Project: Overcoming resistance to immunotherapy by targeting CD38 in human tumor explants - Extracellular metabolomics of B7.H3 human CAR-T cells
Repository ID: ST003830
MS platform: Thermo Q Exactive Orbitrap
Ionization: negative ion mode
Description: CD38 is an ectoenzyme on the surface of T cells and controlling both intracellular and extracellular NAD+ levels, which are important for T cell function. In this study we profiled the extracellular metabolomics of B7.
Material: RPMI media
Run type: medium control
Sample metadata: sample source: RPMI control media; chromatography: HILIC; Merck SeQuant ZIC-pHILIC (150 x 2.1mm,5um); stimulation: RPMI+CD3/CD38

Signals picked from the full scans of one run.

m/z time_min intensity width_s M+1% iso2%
172.098 2.66 3.4e5 30 - -
253.084 2.66 3.0e5 9 - -
127.051 2.66 3.0e5 8 - -
147.031 2.66 2.8e5 9 - -
239.019 2.70 7.0e5 13 - -
83.014 2.70 4.9e5 10 - -
197.009 2.70 2.9e5 14 - -
129.019 2.72 1.7e6 13 9 -
131.071 2.72 6.8e5 24 - -
321.091 2.72 4.8e5 24 - -
214.048 2.72 4.2e5 23 - -
393.041 2.72 3.5e5 16 19 -
132.056 2.75 7.3e5 5 - -
121.052 2.75 5.0e5 5 - -
163.062 2.75 4.2e5 5 - -
514.157 2.77 1.3e6 50 - -
154.998 2.77 1.0e6 12 - -
74.025 2.77 7.8e5 27 - -
217.035 2.77 5.7e5 14 - -
166.051 2.77 2.9e5 43 - -
194.905 2.79 4.1e5 46 - -
209.093 2.79 3.5e5 20 - -
212.056 2.81 5.0e5 17 - -
163.051 2.81 4.8e5 36 - -
144.030 2.83 1.2e6 15 - -
139.007 2.85 2.6e6 13 4 4
158.082 2.85 2.2e6 27 8 -
226.018 2.85 2.1e6 12 - -
242.012 2.85 1.3e6 13 10 -
273.033 2.85 5.9e5 16 19 -
204.051 2.85 2.8e5 17 - -
101.061 2.87 2.7e6 10 - -
84.009 2.87 7.5e5 28 - -
211.072 2.87 4.0e5 16 - -
194.049 2.87 3.3e5 20 - -
128.035 2.89 2.5e6 15 6 -
105.019 2.89 7.9e5 12 - -
193.062 2.89 4.0e5 21 - -
241.119 2.89 3.4e5 34 - -
123.056 2.91 1.7e6 13 - -
109.029 2.91 6.7e5 12 - -
136.040 2.91 6.2e5 21 - -
101.061 2.93 2.4e6 13 7 -
100.040 2.95 3.0e6 10 4 -
87.009 2.95 5.5e5 13 - -
185.045 2.95 2.8e5 24 - -
116.035 2.97 6.2e5 13 - -
225.051 2.97 4.9e5 19 - -
123.056 2.99 1.9e6 10 9 -
153.067 2.99 8.7e5 28 - -
209.045 2.99 7.0e5 21 - -
126.002 2.99 3.2e5 16 - -
137.035 3.01 8.1e5 56 - -
200.033 3.01 6.7e5 17 - -
223.072 3.01 4.8e5 31 - -
156.066 3.01 4.6e5 25 - -
172.025 3.01 4.4e5 14 - -
91.055 3.01 3.3e5 14 - -
247.045 3.01 3.0e5 16 - -
225.040 3.01 2.8e5 34 - -
209.009 3.01 2.8e5 14 - -
125.035 3.03 2.5e6 14 6 -
241.082 3.03 1.2e6 14 12 -
209.056 3.03 1.1e6 37 14 25
144.045 3.03 8.8e5 15 - -
188.093 3.03 3.7e5 23 - -
165.019 3.03 3.7e5 61 - -
98.949 3.03 3.2e5 8 - -
297.025 3.03 3.1e5 14 - -
423.123 3.04 1.0e6 21 23 -
181.062 3.04 8.3e5 31 - -
258.007 3.04 4.7e5 9 - -
357.061 3.04 4.0e5 16 - -
203.002 3.04 3.9e5 10 - -
247.028 3.04 3.4e5 9 - -
595.138 3.04 3.2e5 12 41 -
188.035 3.06 9.7e5 15 - -
88.264 3.06 3.1e5 6 - -
195.041 3.08 1.2e6 16 11 -
293.106 3.08 3.9e5 17 - -
95.025 3.10 4.3e5 13 - -
186.040 3.10 4.2e5 16 - -
353.031 3.12 9.9e5 20 - -
165.078 3.12 7.5e5 16 - -
139.051 3.12 6.0e5 16 - -
328.151 3.14 1.5e6 31 - -
682.210 3.14 8.6e5 15 41 -
245.093 3.14 5.9e5 17 17 -
777.182 3.14 3.8e5 12 47 -
353.225 3.14 2.9e5 18 - -
186.113 3.14 2.8e5 24 - -
79.957 3.16 2.8e5 17 - -
729.089 3.18 2.6e6 13 44 13
117.055 3.18 2.0e6 8 - -
391.004 3.18 7.4e5 16 20 -
415.023 3.18 6.8e5 14 24 -
88.264 3.18 5.5e5 7 - -
110.024 3.18 4.7e5 18 - -
161.045 3.20 6.4e5 21 - -
365.081 3.20 4.8e5 21 - -
205.035 3.20 4.2e5 23 - -
649.000 3.20 3.5e5 13 40 -
145.052 3.20 3.1e5 15 - -
162.903 3.20 3.1e5 10 - -
154.014 3.22 1.0e6 13 - -
123.902 3.22 7.1e5 16 - -
177.018 3.22 5.6e5 10 - -
214.035 3.22 3.6e5 14 - -
154.051 3.22 2.8e5 57 - -
176.038 3.24 1.2e6 18 - -
198.040 3.24 9.6e5 18 - -
253.046 3.24 3.2e5 28 - -
125.900 3.24 2.9e5 13 - -
83.014 3.26 2.1e6 10 - -
705.160 3.26 1.4e6 15 40 14
353.019 3.26 6.7e5 17 - -
256.046 3.26 3.5e5 24 - -
285.025 3.26 3.3e5 13 - -
198.954 3.27 5.4e5 158 - -
199.024 3.29 4.9e5 29 - -
526.185 3.31 3.4e5 45 - -
300.108 3.31 2.9e5 15 - -
189.067 3.33 1.1e6 31 27 -
144.066 3.33 6.6e5 26 - -
223.024 3.35 8.0e5 21 15 -
379.143 3.35 6.6e5 35 21 -
242.012 3.35 6.2e5 13 13 -
257.030 3.37 1.0e6 13 11 -
369.043 3.37 4.3e5 31 - -
131.036 3.37 2.9e5 7 - -
119.035 3.37 2.9e5 50 - -
166.998 3.39 2.5e6 13 7 -
132.056 3.39 4.9e5 5 - -
203.002 3.39 3.6e5 14 - -
71.014 3.39 3.3e5 54 - -
264.087 3.39 2.8e5 20 - -
258.920 3.41 4.9e5 139 - -
217.035 3.41 4.8e5 17 - -
237.051 3.41 3.5e5 50 - -
135.030 3.43 1.0e6 12 - -
117.019 3.43 8.0e5 15 - -
161.009 3.43 4.4e5 12 - -
168.030 3.45 4.2e5 20 - -
232.064 3.51 5.3e5 24 - -
268.094 3.51 5.0e5 27 13 -
477.100 3.51 3.3e5 12 23 -
193.061 3.53 6.1e5 31 11 -
218.996 3.53 3.0e5 13 - -
139.076 3.53 2.7e5 14 - -
132.057 3.57 9.3e5 5 - -
145.052 3.57 7.5e5 3 - -
121.052 3.57 6.4e5 6 - -
163.062 3.57 5.9e5 5 - -
148.051 3.57 5.7e5 5 - -
122.036 3.57 4.9e5 5 - -
284.041 3.57 4.8e5 21 - -
171.067 3.57 4.6e5 5 - -
136.051 3.57 4.5e5 5 - -
175.062 3.57 4.0e5 5 - -
133.052 3.57 3.5e5 5 - -
159.067 3.57 3.4e5 5 - -
157.052 3.57 3.2e5 5 - -
232.924 3.58 5.2e5 5 - -
147.030 3.58 3.0e5 22 - -
255.088 3.62 2.0e6 23 15 -
203.019 3.62 5.8e5 16 - -
147.066 3.62 3.5e5 22 - -
87.045 3.64 1.5e6 23 - -
227.067 3.64 9.5e5 17 10 -
126.019 3.64 4.3e5 20 - -
221.030 3.64 4.2e5 31 - -
299.040 3.64 3.7e5 22 - -
313.056 3.64 3.0e5 22 - -
213.012 3.66 6.7e5 24 24 -
225.051 3.66 5.5e5 24 - -
111.056 3.66 5.1e5 15 - -
138.039 3.66 3.1e5 20 - -
151.051 3.68 1.6e6 67 8 -
243.050 3.68 6.0e5 20 11 -
165.055 3.70 3.5e5 19 - -
123.056 3.72 2.7e6 8 - -
211.072 3.72 1.8e6 17 10 -
350.017 3.72 3.4e5 15 - -
145.014 3.74 1.9e6 35 5 -
194.045 3.74 1.4e6 14 11 -
345.126 3.74 6.4e5 10 17 -
122.061 3.74 3.5e5 16 - -
398.090 3.74 2.8e5 10 - -
190.048 3.76 3.1e5 15 - -
204.033 3.78 2.1e6 21 9 5
166.051 3.78 1.2e6 19 11 13
138.056 3.78 1.0e6 24 - -
248.997 3.78 5.8e5 16 - -
149.047 3.78 4.6e5 21 - -
359.042 3.78 4.3e5 10 - -
178.548 3.78 3.9e5 24 - -
306.079 3.78 3.0e5 10 - -
227.997 3.80 2.9e6 16 9 6
124.004 3.80 1.7e6 13 6 -
73.029 3.80 1.1e6 12 - -
